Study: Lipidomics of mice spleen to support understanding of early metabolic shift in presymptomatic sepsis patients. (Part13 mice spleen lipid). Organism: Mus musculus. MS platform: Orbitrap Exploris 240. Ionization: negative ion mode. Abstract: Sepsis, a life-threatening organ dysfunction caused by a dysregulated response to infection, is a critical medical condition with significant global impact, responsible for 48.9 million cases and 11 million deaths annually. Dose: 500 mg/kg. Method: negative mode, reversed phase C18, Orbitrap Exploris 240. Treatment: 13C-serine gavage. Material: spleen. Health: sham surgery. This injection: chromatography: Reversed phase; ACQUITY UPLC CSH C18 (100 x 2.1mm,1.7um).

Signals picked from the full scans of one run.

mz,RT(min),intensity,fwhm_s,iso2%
828.095,4.12,6.3e5,4,55
546.174,4.12,5.2e5,5,100
812.032,4.12,4.0e5,5,26
431.032,4.12,3.2e5,4,24
521.082,4.12,2.1e5,5,30
593.122,4.12,1.4e5,4,-
745.117,4.14,2.7e5,4,53
859.110,4.14,1.1e5,5,-
768.109,4.15,3.4e5,4,43
762.072,4.15,2.1e5,5,-
772.134,4.15,1.5e5,4,65
798.034,4.15,1.4e5,5,-
844.036,4.15,1.2e5,3,-
667.194,4.15,1.2e5,3,31
752.047,4.16,8.2e5,4,17
740.020,4.16,5.6e5,4,50
738.023,4.16,4.7e5,5,-
746.048,4.16,3.0e5,7,-
744.048,4.16,2.7e5,11,-
711.161,4.16,1.9e5,5,52
771.058,4.16,1.6e5,4,69
800.033,4.16,1.5e5,4,-
834.004,4.16,1.2e5,3,75
520.104,4.16,1.1e5,4,-
727.122,4.17,1.3e5,12,-
803.104,4.18,2.6e5,5,50
736.016,4.19,2.1e5,8,-
734.018,4.19,1.8e5,7,-
843.517,4.23,1.8e5,5,15
255.822,4.27,2.0e5,40,-
257.819,4.28,2.0e5,26,-
861.489,4.28,1.5e5,5,-
492.109,4.28,1.3e5,22,-
834.005,4.29,2.2e5,4,84
815.081,4.31,1.6e5,4,64
867.518,4.34,2.1e5,5,23
854.497,4.34,1.5e5,5,27
878.140,4.34,1.5e5,4,-
229.874,4.34,1.4e5,39,-
789.144,4.35,3.3e5,8,48
924.037,4.36,8.0e5,7,88
908.111,4.36,4.0e5,7,19
819.518,4.36,2.8e5,5,-
849.111,4.36,1.6e5,5,68
731.066,4.36,1.5e5,4,56
574.451,4.36,1.2e5,4,-
904.983,4.37,2.8e5,7,-
930.060,4.37,1.9e5,8,-
938.090,4.37,1.8e5,7,-
940.088,4.37,1.7e5,7,49
934.066,4.37,1.7e5,7,-
779.115,4.37,1.2e5,6,79
937.014,4.37,1.1e5,7,81
905.978,4.38,5.6e5,7,72
879.117,4.39,1.4e5,5,-
965.992,4.39,1.4e5,7,-
869.009,4.39,1.4e5,7,93
803.105,4.40,6.9e5,6,66
903.980,4.40,4.1e5,7,-
939.091,4.40,1.7e5,7,-
912.015,4.40,1.3e5,7,-
931.061,4.40,1.2e5,9,48
860.065,4.42,6.1e5,9,62
799.137,4.42,3.7e5,9,-
886.014,4.42,2.2e5,9,97
653.088,4.42,1.2e5,6,-
850.037,4.43,9.6e5,9,91
875.142,4.43,6.0e5,9,63
797.126,4.43,3.8e5,9,-
203.087,4.43,3.4e5,5,-
824.145,4.43,2.2e5,9,54
837.489,4.43,1.5e5,6,-
717.105,4.43,1.2e5,9,-
784.049,4.44,8.2e5,5,44
824.003,4.44,4.8e5,5,84
683.135,4.44,2.4e5,4,-
772.026,4.44,2.3e5,5,-
684.135,4.44,1.9e5,4,-
203.074,4.44,1.8e5,6,-
813.975,4.45,4.8e5,5,105
780.044,4.45,4.1e5,6,58
769.148,4.45,3.0e5,4,56
1097.201,4.45,2.7e5,4,102
1187.250,4.45,2.7e5,3,100
817.970,4.45,2.6e5,5,-
594.122,4.45,2.6e5,4,-
779.046,4.45,2.5e5,5,-
834.033,4.45,2.2e5,5,40
722.050,4.45,2.1e5,5,-
729.024,4.45,2.1e5,4,68
806.077,4.45,1.8e5,3,-
723.050,4.45,1.6e5,3,36
718.995,4.45,1.6e5,5,109
746.025,4.45,1.6e5,5,68
771.108,4.45,1.3e5,6,-
788.074,4.46,7.3e5,5,77
639.128,4.46,5.1e5,5,46
593.122,4.46,4.0e5,5,-
761.996,4.46,3.1e5,5,-
786.998,4.46,2.8e5,5,83
778.049,4.46,2.5e5,5,-
798.101,4.46,2.4e5,4,-
805.075,4.46,2.2e5,3,-
799.103,4.46,2.2e5,3,-
801.049,4.46,1.2e5,5,75
776.971,4.46,1.2e5,5,-
868.048,4.46,1.2e5,5,-
778.967,4.46,1.1e5,4,68
695.130,4.47,5.0e5,4,40
714.054,4.47,2.2e5,5,56
953.121,4.47,1.9e5,5,99
704.026,4.48,2.9e5,5,83
708.021,4.48,1.2e5,5,-
346.177,4.50,2.7e5,5,-
618.477,4.50,1.1e5,5,-
789.144,4.57,1.3e5,5,65
843.517,4.58,2.0e5,5,19
819.518,4.59,1.3e5,5,17
725.121,4.60,1.2e5,7,41
207.837,4.62,4.2e5,40,-
848.058,4.62,3.2e5,6,78
744.047,4.62,1.4e5,7,69
830.497,4.62,1.3e5,6,22
829.134,4.64,2.3e5,7,57
341.049,4.64,2.3e5,17,-
263.889,4.64,1.2e5,16,-
669.120,4.64,1.2e5,7,35
858.087,4.66,3.8e5,5,61
229.920,4.66,1.9e5,17,-
239.949,4.66,1.9e5,15,-
352.853,4.66,1.3e5,3,-
303.939,4.66,1.3e5,15,-
869.533,4.67,3.5e5,5,-
209.834,4.67,1.5e5,39,-
219.845,4.68,6.7e5,53,-
261.892,4.68,1.9e5,40,-
881.517,4.68,1.1e5,5,-
918.032,4.72,7.4e5,10,-
906.062,4.72,4.2e5,10,-
889.049,4.72,3.7e5,10,-
881.061,4.72,1.6e5,3,-
943.067,4.73,4.3e5,9,-
743.138,4.73,3.1e5,3,-
890.091,4.73,2.8e5,9,-
570.846,4.73,2.1e5,11,-
919.167,4.73,1.8e5,9,-
203.074,4.75,6.8e5,5,-
871.183,4.75,5.0e5,7,-
923.027,4.75,4.5e5,10,-
502.859,4.75,2.8e5,7,-
848.088,4.75,2.6e5,5,-
248.900,4.75,2.3e5,7,-
434.872,4.75,2.0e5,9,-
201.071,4.76,6.3e5,3,-
945.067,4.76,4.9e5,8,-
795.517,4.76,4.4e5,4,-
880.060,4.76,3.6e5,10,-
908.060,4.76,3.4e5,10,-
839.173,4.76,3.3e5,5,-
227.496,4.76,3.3e5,5,-
924.141,4.76,3.2e5,7,-
857.117,4.76,3.0e5,5,-
783.188,4.76,2.2e5,6,-
390.095,4.77,5.9e5,4,-
952.095,4.77,3.7e5,7,-
941.146,4.77,3.6e5,10,56
838.175,4.77,3.4e5,5,-
837.175,4.77,2.9e5,6,-
846.164,4.77,2.1e5,8,-
907.110,4.77,1.9e5,6,-
828.196,4.78,5.2e5,5,-
886.115,4.78,3.8e5,5,-
915.192,4.78,3.4e5,6,-
917.168,4.78,3.1e5,10,-
508.876,4.78,2.5e5,8,-
847.161,4.78,2.3e5,9,-
850.086,4.78,2.1e5,4,-
507.121,4.78,1.4e5,6,-
923.141,4.79,3.7e5,8,-
970.101,4.79,3.1e5,6,-
847.086,4.79,2.5e5,6,-
378.918,4.79,2.4e5,16,-
925.140,4.79,2.4e5,8,-
859.115,4.79,1.9e5,5,-
899.079,4.80,1.9e5,3,-
944.066,4.81,5.1e5,9,-
845.164,4.81,2.1e5,8,-
920.030,4.82,9.5e5,12,65
942.068,4.82,5.8e5,9,-
905.062,4.82,5.0e5,5,-
907.060,4.82,4.6e5,11,-
881.061,4.82,2.3e5,5,-
915.090,4.82,1.6e5,5,-
947.063,4.82,1.2e5,2,-
891.092,4.83,1.5e5,5,-
986.114,4.83,1.3e5,4,-
695.129,4.88,2.1e5,5,32
871.008,4.92,2.4e5,5,56
699.094,4.92,1.9e5,5,66
869.009,4.92,1.9e5,5,-
203.082,4.92,1.6e5,5,-
879.037,4.92,1.2e5,6,-
653.089,4.92,1.1e5,3,-
903.980,4.93,7.4e5,5,-
779.115,4.93,6.8e5,5,81
857.131,4.93,6.5e5,5,54
877.114,4.93,6.2e5,5,48
938.089,4.93,4.0e5,5,78
934.066,4.93,3.8e5,5,59
806.135,4.93,3.5e5,5,61
930.061,4.93,2.6e5,6,59
965.990,4.93,2.3e5,5,46
937.014,4.93,1.6e5,6,96
949.119,4.93,1.5e5,4,35
929.062,4.93,1.4e5,10,-
963.990,4.93,1.3e5,6,-
717.105,4.93,1.2e5,4,-
921.166,4.93,1.2e5,4,-
974.019,4.94,2.2e5,5,90
912.016,4.94,1.7e5,5,-
948.119,4.94,1.3e5,5,-
787.147,4.94,1.2e5,5,-
845.533,4.95,8.1e5,5,17
799.140,4.95,1.4e5,8,46
818.065,4.96,1.3e5,8,86
920.031,5.02,1.4e5,5,-
566.442,5.03,1.6e5,5,-
219.892,5.03,1.2e5,73,-
848.058,5.04,1.2e5,5,77
803.105,5.11,1.6e5,5,63
588.466,5.12,1.6e5,5,-
492.109,5.12,1.2e5,19,-
821.533,5.13,9.1e5,5,17
954.122,5.13,2.0e5,5,49
953.121,5.13,1.9e5,6,-
817.157,5.13,1.2e5,5,-
720.078,5.14,1.7e5,6,-
263.889,5.14,1.4e5,70,-
745.502,5.14,1.4e5,6,-
708.021,5.15,9.6e5,7,20
667.135,5.15,7.8e5,6,43
563.129,5.15,5.8e5,4,28
728.107,5.15,5.6e5,7,74
718.047,5.15,4.8e5,6,-
754.008,5.15,2.4e5,6,105
712.058,5.15,2.2e5,5,-
788.074,5.15,2.0e5,5,76
709.181,5.15,2.0e5,5,35
769.146,5.15,1.7e5,5,51
745.112,5.15,1.6e5,6,65
702.029,5.15,1.5e5,7,-
461.116,5.15,1.4e5,7,-
774.065,5.15,1.4e5,5,-
727.033,5.15,1.4e5,7,-
775.066,5.15,1.2e5,5,37
863.504,5.15,1.2e5,6,-
623.168,5.15,1.1e5,5,56
764.036,5.16,4.9e5,5,70
738.135,5.16,3.2e5,5,41
693.997,5.16,2.8e5,7,-
339.200,5.16,2.1e5,104,-
859.131,5.16,1.5e5,6,27
662.083,5.16,1.5e5,5,42
789.144,5.17,7.2e5,5,64
671.099,5.17,3.3e5,5,57
905.113,5.17,2.2e5,5,56
365.884,5.17,1.3e5,78,-
686.060,5.17,1.3e5,5,-
579.160,5.17,1.2e5,6,-
695.994,5.18,3.6e5,7,56
916.007,5.18,2.4e5,5,52
881.518,5.18,1.8e5,5,27
914.009,5.18,1.8e5,5,-
769.502,5.20,2.3e5,6,-
840.008,5.25,4.4e5,5,44
838.011,5.25,4.0e5,5,-
829.115,5.25,1.8e5,4,-
848.041,5.25,1.3e5,5,-
774.038,5.25,1.3e5,3,-
755.114,5.26,2.5e5,5,52
827.982,5.26,1.3e5,4,107
850.037,5.26,1.2e5,8,-
891.010,5.29,3.1e5,5,96
902.114,5.29,1.6e5,7,-
831.112,5.30,4.4e5,7,-
876.037,5.30,4.0e5,5,-
834.110,5.30,2.1e5,6,-
810.036,5.30,1.5e5,20,-
829.156,5.30,1.4e5,5,-
632.492,5.30,1.3e5,5,-
227.495,5.30,1.2e5,7,-
789.144,5.31,9.3e5,5,55
203.087,5.31,7.6e5,5,-
803.122,5.31,4.2e5,5,39
653.085,5.31,3.8e5,3,39
815.140,5.31,3.8e5,5,65
901.038,5.31,2.6e5,5,84
203.074,5.31,2.6e5,5,-
866.008,5.31,2.5e5,5,-
903.116,5.31,2.4e5,4,53
928.014,5.31,2.3e5,5,89
938.042,5.31,2.3e5,5,49
201.071,5.31,1.6e5,5,-
745.050,5.31,1.5e5,4,-
905.977,5.31,1.5e5,7,-
895.011,5.31,1.4e5,7,-
828.153,5.31,1.1e5,5,-
833.035,5.32,5.2e5,5,91
745.550,5.32,4.0e5,6,-
818.066,5.32,1.4e5,9,-
729.178,5.32,1.3e5,10,-
802.121,5.33,4.9e5,6,-
839.505,5.33,2.3e5,5,-
638.833,5.33,1.2e5,10,-
901.475,5.34,1.5e5,5,-
493.242,5.36,2.4e5,77,-
494.106,5.36,1.4e5,67,-
806.497,5.37,6.1e5,7,23
884.053,5.37,1.6e5,11,-
848.545,5.37,1.4e5,10,-
799.140,5.37,1.2e5,27,-
898.559,5.38,4.8e5,6,18
1007.148,5.42,5.6e5,5,90
929.131,5.42,3.4e5,5,99
820.073,5.42,2.0e5,7,-
872.053,5.42,1.6e5,6,108
1038.078,5.42,1.5e5,5,53
846.155,5.42,1.4e5,6,85
857.182,5.42,1.2e5,5,-
812.042,5.43,9.3e5,6,-
803.105,5.43,4.1e5,5,62
1028.049,5.43,4.1e5,6,107
842.127,5.43,3.9e5,5,47
956.151,5.43,3.6e5,5,77
1020.018,5.43,3.5e5,6,56
785.180,5.43,2.6e5,5,63
1018.020,5.43,2.5e5,6,-
818.030,5.43,2.1e5,5,-
845.077,5.44,2.1e5,6,82
1438.301,5.44,1.8e5,4,-
882.079,5.44,1.2e5,5,-
881.162,5.44,1.1e5,6,-
221.842,5.53,4.9e5,74,-
925.506,5.53,1.8e5,6,-
987.475,5.53,1.3e5,7,-
832.513,5.54,3.3e5,7,29
789.144,5.55,3.1e5,5,55
892.082,5.55,2.2e5,8,94
779.115,5.56,8.8e5,5,97
806.135,5.56,8.3e5,5,55
798.529,5.56,2.9e5,7,16
876.039,5.56,2.2e5,5,-
833.035,5.56,2.0e5,5,66
831.113,5.56,1.9e5,5,-
903.114,5.56,1.7e5,5,41
866.007,5.56,1.6e5,5,-
930.013,5.56,1.6e5,5,33
902.113,5.56,1.5e5,5,-
815.138,5.56,1.5e5,4,-
816.140,5.56,1.3e5,4,29
891.008,5.57,1.7e5,4,69
901.037,5.57,1.6e5,5,66
928.014,5.57,1.4e5,6,-
797.533,5.57,1.2e5,6,-
303.939,5.61,1.7e5,55,-
352.853,5.61,1.5e5,3,-
221.889,5.61,1.3e5,40,-
1020.018,5.66,3.9e5,9,61
1018.020,5.67,3.0e5,8,-
894.156,5.68,9.2e5,7,46
1028.049,5.68,7.1e5,6,106
1009.126,5.68,6.0e5,7,79
1038.078,5.68,3.0e5,6,87
931.131,5.68,2.0e5,7,-
929.132,5.68,1.8e5,8,-
219.845,5.69,7.6e5,75,-
956.153,5.69,2.5e5,7,91
255.822,5.69,2.1e5,74,-
1007.148,5.70,4.5e5,7,-
951.522,5.70,1.2e5,7,-
833.518,5.71,2.1e5,7,13
760.492,5.72,1.6e5,6,24
210.950,5.73,5.4e5,49,-
746.138,5.73,1.2e5,3,-
782.497,5.74,8.1e5,7,19
824.544,5.74,6.9e5,7,14
743.139,5.74,5.5e5,6,-
848.040,5.74,4.1e5,6,84
857.131,5.74,4.0e5,5,-
859.112,5.74,2.4e5,5,-
821.533,5.74,2.4e5,6,-
810.507,5.74,2.3e5,6,18
789.144,5.74,2.3e5,5,56
797.533,5.74,2.1e5,7,-
868.004,5.74,2.0e5,5,99
779.116,5.74,1.4e5,5,105
881.030,5.74,1.4e5,6,-
492.109,5.74,1.3e5,37,-
884.055,5.74,1.2e5,20,-
874.560,5.76,7.6e5,11,20
